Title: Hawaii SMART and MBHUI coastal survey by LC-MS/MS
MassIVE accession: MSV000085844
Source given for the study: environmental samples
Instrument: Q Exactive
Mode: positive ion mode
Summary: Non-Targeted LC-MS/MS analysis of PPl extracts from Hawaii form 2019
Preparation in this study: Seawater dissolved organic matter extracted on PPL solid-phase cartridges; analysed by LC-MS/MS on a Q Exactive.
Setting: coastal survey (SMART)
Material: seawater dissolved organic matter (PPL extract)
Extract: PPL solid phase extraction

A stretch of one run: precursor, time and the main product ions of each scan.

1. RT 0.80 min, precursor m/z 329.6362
138.0548:11 197.0918:43 225.1230:23 226.1304:13 233.0916:10 237.0865:15 239.1022:30 241.0815:21 252.1101:20 268.1050:52 269.1120:34 270.1201:27 283.0926:59 283.1285:100 284.1316:18 296.0999:40 297.1054:14 314.1104:41

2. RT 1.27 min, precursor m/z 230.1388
83.0498:6 83.0862:9 84.0450:26 86.0968:4 102.0555:85 111.0438:4 116.0709:18 130.0502:28 148.0605:24 162.0762:100 170.0806:4 170.1180:8 184.1330:6 212.0909:5 212.1643:6 213.0743:4 230.1376:62

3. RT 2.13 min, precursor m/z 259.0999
81.0341:100 99.0445:49 138.0550:6 197.0809:75

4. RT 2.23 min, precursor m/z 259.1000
81.0341:100 99.0446:48 197.0810:69

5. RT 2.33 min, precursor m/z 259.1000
81.0342:100 99.0445:47 197.0810:72

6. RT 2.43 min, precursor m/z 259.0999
81.0341:100 99.0446:47 197.0810:73

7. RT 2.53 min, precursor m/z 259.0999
81.0341:100 99.0445:48 197.0809:76

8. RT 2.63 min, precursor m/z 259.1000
81.0341:100 99.0445:47 197.0809:71

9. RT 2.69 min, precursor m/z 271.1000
86.0969:4 135.0442:6 135.0808:4 167.1063:8 179.0702:7 181.0496:61 199.0602:43 207.0650:5 209.0809:100

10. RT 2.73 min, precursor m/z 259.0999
81.0341:100 99.0445:48 197.0809:71

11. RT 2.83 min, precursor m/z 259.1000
81.0341:100 99.0445:48 197.0808:71

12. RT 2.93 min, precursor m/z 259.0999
81.0341:100 99.0445:49 197.0809:75

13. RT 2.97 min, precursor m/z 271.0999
135.0443:6 167.1069:6 179.0704:5 181.0496:34 199.0602:64 209.0810:100 271.0994:16

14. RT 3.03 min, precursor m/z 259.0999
81.0341:100 99.0445:46 197.0809:71

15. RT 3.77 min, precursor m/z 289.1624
229.1340:10 257.1286:81 271.1081:7 289.1608:100

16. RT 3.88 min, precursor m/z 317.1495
138.0914:100 140.0706:13 154.0864:13 155.0942:36 156.1021:24 162.0550:85 245.0996:21 259.1153:7 299.1381:9

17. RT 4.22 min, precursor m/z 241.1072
95.0861:20 107.0496:19 107.0860:24 121.0651:20 131.0857:31 133.0651:28 135.0806:45 149.0963:48 153.0911:23 159.0807:47 163.0755:23 177.0912:100 179.0703:31 181.0867:25 195.1019:85 205.0862:70 223.0972:29 241.1051:77

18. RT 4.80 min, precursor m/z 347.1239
255.0789:6 255.1110:4 269.0930:7 283.1070:18 287.1026:6 293.0911:6 301.1166:8 311.1024:52 329.1133:100 329.1508:5 347.1222:86

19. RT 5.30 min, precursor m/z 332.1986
167.1062:1 214.1414:1 233.1175:1 251.1278:2 269.1382:1 278.2116:12 279.1208:1 291.1217:1 296.2224:26 297.1311:1 314.1832:2 332.1969:100

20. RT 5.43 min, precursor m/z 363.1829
113.0601:97 119.0859:4 135.0476:68 161.0630:7 173.0965:5 299.1643:5 327.1591:5 345.1341:4 345.1722:5 363.1837:100

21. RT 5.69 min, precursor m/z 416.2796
98.0969:51 107.0496:12 136.1122:3 148.1121:3 187.1121:2 193.0860:5 287.1279:18 398.2299:7 416.2853:100

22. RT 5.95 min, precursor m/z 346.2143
189.0911:2 221.1169:1 228.1591:2 278.2112:1 292.2272:20 310.2378:33 328.2021:3 346.2143:100

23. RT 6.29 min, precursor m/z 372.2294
95.0861:1 178.1592:2 291.1599:1 318.2427:11 319.1538:2 336.2531:30 337.1641:2 354.2156:1 372.2293:100

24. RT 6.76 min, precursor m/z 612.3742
86.0970:4 104.1074:100 132.1020:20 594.3640:5 612.3749:66

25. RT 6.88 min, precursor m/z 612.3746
86.0970:5 104.1074:100 132.1021:20 594.3665:5 612.3749:66

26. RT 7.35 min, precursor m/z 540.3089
110.0969:25 146.0733:100 522.3015:13 540.3107:62

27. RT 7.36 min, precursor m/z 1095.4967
85.0294:8 97.0293:7 115.0396:5 127.0398:7 161.0710:9 162.0795:5 205.0971:11 309.1101:4 547.3406:5 565.3461:16 583.3592:100 715.4032:13 1095.4877:4

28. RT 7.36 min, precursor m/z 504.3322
93.0705:7 98.0970:51 110.0969:100 430.3319:9 432.2578:6 486.3260:29 504.3374:88

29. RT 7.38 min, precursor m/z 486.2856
98.0970:100 107.0497:13 110.0971:6 148.1123:6 357.1699:10 468.2755:24 486.2909:59

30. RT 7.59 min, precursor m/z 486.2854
95.0497:10 95.0860:10 98.0970:100 121.0652:11 131.0857:10 135.0808:10 136.1123:10 145.1013:16 148.1122:19 151.0753:12 162.1279:62 225.1280:27 242.1542:15 412.2855:13 450.2639:23 451.2477:11 468.2752:84 486.2899:73

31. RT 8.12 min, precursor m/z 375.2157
81.0705:7 93.0706:6 95.0859:9 105.0701:7 107.0860:7 109.1015:6 119.0856:7 131.0855:6 133.1015:6 161.0960:8 197.0966:7 255.1744:7 265.1589:6 283.1697:6 311.2007:6 339.1950:13 357.2068:10 375.2154:100

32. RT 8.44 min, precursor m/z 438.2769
95.0843:2 110.0950:2 112.1106:5 138.1259:3 164.1435:2 222.2218:2 294.2430:2 370.2741:4 384.3263:6 402.2987:11 402.3377:13 406.2508:2 420.3473:40 438.2773:100

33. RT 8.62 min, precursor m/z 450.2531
124.1124:4 160.0889:4 178.1591:8 214.1358:11 316.3000:90 352.2768:54 414.2772:4 450.2537:100

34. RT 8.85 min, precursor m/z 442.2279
112.1125:5 161.0962:4 370.2741:29 406.2510:100 442.2273:96

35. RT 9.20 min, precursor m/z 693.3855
81.0705:73 85.0290:87 91.0395:79 93.0704:74 95.0860:75 105.0702:92 119.0858:83 121.1013:79 131.0856:64 133.1012:83 147.1169:71 161.1326:100 162.1359:67 175.1486:73 241.1953:82 242.1986:92 259.2058:80 260.2090:82

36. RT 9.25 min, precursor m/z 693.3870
81.0705:68 85.0290:81 91.0395:62 93.0703:56 95.0861:74 105.0704:85 119.0858:65 121.1015:78 133.1012:69 135.1171:57 147.1169:56 161.1326:100 162.1361:63 175.1485:67 241.1959:85 242.1987:88 259.2057:86 260.2090:93

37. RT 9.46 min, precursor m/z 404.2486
314.2845:11 331.1307:10 332.2950:28 368.2719:100 387.1930:4 404.2488:47

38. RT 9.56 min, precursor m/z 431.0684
91.0580:87 114.0737:8 334.3105:4 344.9767:100 367.9931:6 415.0371:20

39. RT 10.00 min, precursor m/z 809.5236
86.0973:3 184.0735:22 737.5029:49 809.5235:100

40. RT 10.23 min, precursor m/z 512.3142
81.0721:5 85.1034:6 89.0619:12 91.0565:5 95.0878:4 97.0671:6 100.1143:23 104.1092:9 119.0879:4 144.1043:5 184.0735:4 200.1284:5 254.1157:12 335.2782:4 349.2947:7 373.2741:7 476.3376:90 512.3137:100

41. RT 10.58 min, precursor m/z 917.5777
465.2305:19 479.2438:11 503.2472:59 521.2558:16 547.2338:13 551.2666:69 552.2736:31 561.2512:25 565.2452:38 579.2599:61 589.2451:18 607.2563:23 621.2707:100 623.2482:10 638.2714:10 639.2814:93 885.5535:16 917.5822:27

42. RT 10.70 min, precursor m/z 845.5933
421.2387:19 449.2700:5 479.2447:9 493.2599:11 494.2683:11 566.2894:21 567.2969:100 845.5939:52

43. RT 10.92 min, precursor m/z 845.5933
421.2389:18 449.2701:4 479.2444:8 493.2599:9 494.2679:12 566.2891:21 567.2970:100 845.5940:51

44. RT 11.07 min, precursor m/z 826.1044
91.0579:97 114.0736:12 149.0449:63 167.0555:100 223.0634:27 225.0430:36 239.0949:15 285.0089:11 299.0614:50 344.9764:42 359.0274:21 415.0361:10 418.9940:23 460.9516:10 534.9705:51 552.9812:13 668.9556:76 757.0263:24

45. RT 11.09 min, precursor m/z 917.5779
465.2283:14 479.2445:10 503.2453:35 521.2556:10 537.2505:8 547.2344:11 551.2659:100 552.2734:31 561.2497:14 565.2446:25 579.2604:36 589.2444:12 607.2548:16 621.2709:63 638.2739:7 639.2815:62 885.5528:10 917.5789:14

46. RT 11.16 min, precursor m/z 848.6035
91.0580:10 167.0556:4 421.2372:4 422.2426:12 423.2458:12 424.2495:5 480.2480:5 481.2507:5 494.2641:7 495.2687:12 496.2729:11 497.2779:5 567.2939:13 568.2988:54 569.3028:87 570.3060:57 848.6050:100

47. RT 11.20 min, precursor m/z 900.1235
91.0579:100 114.0736:11 149.0450:32 167.0555:45 221.0845:8 223.0632:8 225.0429:18 239.0950:14 285.0103:8 299.0618:25 344.9767:52 359.0287:14 415.0370:25 418.9951:22 460.9531:9 534.9711:12 608.9899:15 742.9792:11

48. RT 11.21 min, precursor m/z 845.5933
421.2387:21 449.2700:5 479.2444:9 493.2600:11 494.2680:12 566.2891:20 567.2971:100 845.5941:55

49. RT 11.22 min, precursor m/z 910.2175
91.0580:100 114.0737:12 149.0450:51 167.0555:70 223.0638:28 225.0431:29 239.0950:23 268.9787:12 285.0098:33 299.0617:63 344.9769:27 355.0703:61 359.0284:56 415.0371:30 418.9953:44 429.0889:15 475.0036:28 563.0749:13

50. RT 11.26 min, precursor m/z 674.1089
91.0580:35 114.0740:4 149.0450:41 167.0555:76 223.0638:98 225.0430:100 227.0227:26 239.0948:9 299.0618:7 400.9865:5 402.9649:4 417.0159:13 418.9954:32 460.9513:11 518.9398:5 534.9703:81 552.9813:26 623.0421:28

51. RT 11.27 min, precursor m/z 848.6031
91.0580:16 149.0447:7 167.0555:9 421.2407:3 422.2423:12 423.2458:12 424.2495:4 480.2487:6 481.2498:6 494.2632:8 495.2697:13 496.2735:13 497.2772:5 567.2950:14 568.2988:54 569.3026:83 570.3059:52 848.6052:100

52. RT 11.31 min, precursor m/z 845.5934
421.2389:20 449.2703:4 479.2445:9 493.2600:10 494.2676:12 566.2890:20 567.2969:100 845.5939:52

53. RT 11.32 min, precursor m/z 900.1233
91.0580:100 114.0737:16 149.0451:43 167.0555:61 221.0849:12 225.0430:21 239.0955:18 285.0108:10 299.0622:30 344.9775:28 359.0275:12 415.0388:16 418.9959:22 460.9488:13 534.9702:11 608.9889:17 622.2669:13 742.9805:11

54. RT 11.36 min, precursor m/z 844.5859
91.0580:21 149.0455:8 167.0555:14 420.2324:11 421.2390:58 435.2562:8 449.2708:37 479.2448:28 493.2607:100 494.2677:13 504.2466:14 507.2794:14 551.2668:11 565.2808:9 566.2943:56 567.2964:20 664.6642:13 844.5856:92

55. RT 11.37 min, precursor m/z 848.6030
91.0580:12 167.0556:6 421.2387:5 422.2431:13 423.2452:12 424.2498:4 480.2489:4 481.2489:5 494.2638:6 495.2681:10 496.2735:12 497.2790:4 567.2955:13 568.2987:50 569.3024:85 570.3060:50 848.6055:100

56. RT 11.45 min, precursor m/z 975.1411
91.0580:100 114.0741:12 149.0450:38 167.0556:53 168.0562:9 221.0844:10 225.0429:16 239.0952:21 299.0614:20 300.0627:9 344.9766:21 345.9783:14 415.0376:13 416.0348:11 418.9954:24 419.9943:20 460.9517:10 461.9533:11

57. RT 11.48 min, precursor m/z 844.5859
91.0579:9 167.0552:5 420.2299:8 421.2388:61 433.2391:6 435.2549:10 449.2711:26 479.2429:23 493.2600:100 494.2674:13 504.2443:10 507.2775:17 551.2673:7 565.2833:10 566.2927:41 567.2971:21 664.6590:10 844.5845:57

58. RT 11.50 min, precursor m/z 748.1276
91.0580:61 114.0738:8 149.0450:22 167.0555:30 221.0847:5 223.0638:28 225.0430:38 227.0218:8 239.0951:12 281.0511:15 283.0304:12 297.0827:7 299.0618:100 418.9955:9 475.0040:16 491.0344:13 534.9705:13 608.9889:15

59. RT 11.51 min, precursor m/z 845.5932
421.2386:19 479.2444:8 493.2600:10 494.2677:12 566.2889:22 567.2968:100 845.5938:49

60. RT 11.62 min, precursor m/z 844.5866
420.2336:8 421.2390:51 433.2412:6 435.2566:7 449.2702:32 479.2452:22 492.2536:4 493.2604:100 494.2697:10 503.2459:7 504.2506:9 507.2753:14 551.2682:5 565.2797:7 566.2928:44 567.2998:11 664.6631:7 844.5869:68

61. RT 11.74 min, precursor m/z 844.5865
420.2318:6 421.2388:45 433.2411:7 435.2531:9 449.2700:30 479.2434:20 492.2538:6 493.2602:100 494.2709:9 503.2469:4 504.2488:6 507.2755:14 551.2682:5 565.2695:7 566.2925:50 567.2988:10 664.6628:11 844.5864:79

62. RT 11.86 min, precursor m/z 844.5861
420.2331:5 421.2386:61 433.2416:7 435.2551:7 449.2708:37 477.2690:8 479.2426:19 493.2600:100 494.2670:13 503.2467:9 504.2479:11 507.2747:20 551.2693:8 565.2893:11 566.2918:61 567.2986:24 664.6635:11 844.5862:98

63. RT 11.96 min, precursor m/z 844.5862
420.2311:7 421.2390:57 433.2394:8 434.2485:5 435.2549:10 449.2699:32 477.2669:4 479.2455:24 493.2603:100 494.2653:10 503.2477:8 504.2493:9 507.2760:17 565.2873:9 566.2932:48 567.2972:10 664.6593:9 844.5854:81

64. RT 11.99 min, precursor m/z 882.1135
91.0580:82 114.0737:10 149.0450:20 167.0555:27 225.0429:9 239.0955:10 299.0617:14 344.9766:100 359.0296:6 367.9924:6 415.0369:78 418.9950:9 433.0471:7 460.9527:5 534.9712:6 608.9907:11 668.9570:8 742.9742:8

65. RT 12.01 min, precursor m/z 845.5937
421.2387:18 449.2701:5 479.2441:9 493.2599:10 494.2676:11 566.2890:22 567.2969:100 845.5938:48

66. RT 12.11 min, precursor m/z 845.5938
421.2388:18 449.2702:5 479.2446:8 493.2599:10 494.2677:12 566.2889:20 567.2969:100 845.5940:50

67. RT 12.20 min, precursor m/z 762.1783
91.0579:100 114.0739:10 149.0450:39 167.0555:62 221.0838:16 223.0638:29 225.0430:35 239.0951:36 281.0511:12 285.0095:28 299.0620:72 344.9752:18 355.0701:47 359.0294:20 400.9839:13 415.0376:15 418.9953:91 489.0561:29

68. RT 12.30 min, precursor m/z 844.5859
420.2316:10 421.2391:58 433.2401:6 435.2565:9 449.2711:38 477.2665:6 479.2441:22 493.2597:100 494.2664:14 503.2461:14 504.2474:29 507.2777:15 551.2665:8 565.2493:15 566.2872:51 567.2978:9 664.6597:15 844.5847:100

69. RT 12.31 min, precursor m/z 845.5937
421.2388:19 449.2702:4 479.2443:9 493.2599:10 494.2675:12 566.2891:19 567.2969:100 845.5937:53

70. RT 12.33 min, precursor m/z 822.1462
91.0580:100 114.0738:12 149.0450:54 167.0556:74 221.0845:16 225.0430:19 239.0952:37 299.0621:37 344.9766:35 359.0285:11 415.0369:23 418.9956:47 460.9513:22 478.9612:11 489.0558:10 549.0220:11 594.9368:18 608.9903:9

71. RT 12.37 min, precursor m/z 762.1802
91.0579:100 149.0449:48 167.0555:60 221.0849:19 223.0637:22 225.0430:29 239.0950:41 285.0095:22 299.0616:74 344.9768:39 355.0701:34 359.0285:31 400.9845:15 415.0371:30 418.9951:90 445.0838:34 489.0564:27 534.9703:16

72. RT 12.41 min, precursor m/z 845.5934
421.2385:19 449.2698:5 479.2444:9 493.2596:10 494.2675:11 566.2888:21 567.2966:100 845.5934:47

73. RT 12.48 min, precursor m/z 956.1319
91.0579:100 114.0737:13 149.0449:29 167.0556:39 221.0851:6 225.0430:10 239.0951:15 299.0622:19 344.9764:65 400.9852:10 402.9647:6 415.0364:52 418.9953:69 460.9495:8 475.0039:15 489.0553:15 491.0357:12 534.9674:10

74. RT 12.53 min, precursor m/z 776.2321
91.0580:68 149.0451:20 167.0555:26 223.0636:32 225.0430:30 227.0221:7 268.9786:15 281.0510:15 285.0098:62 297.0833:7 299.0618:94 303.0210:10 341.0169:8 355.0701:100 359.0287:66 371.1018:30 373.0805:13 429.0885:26
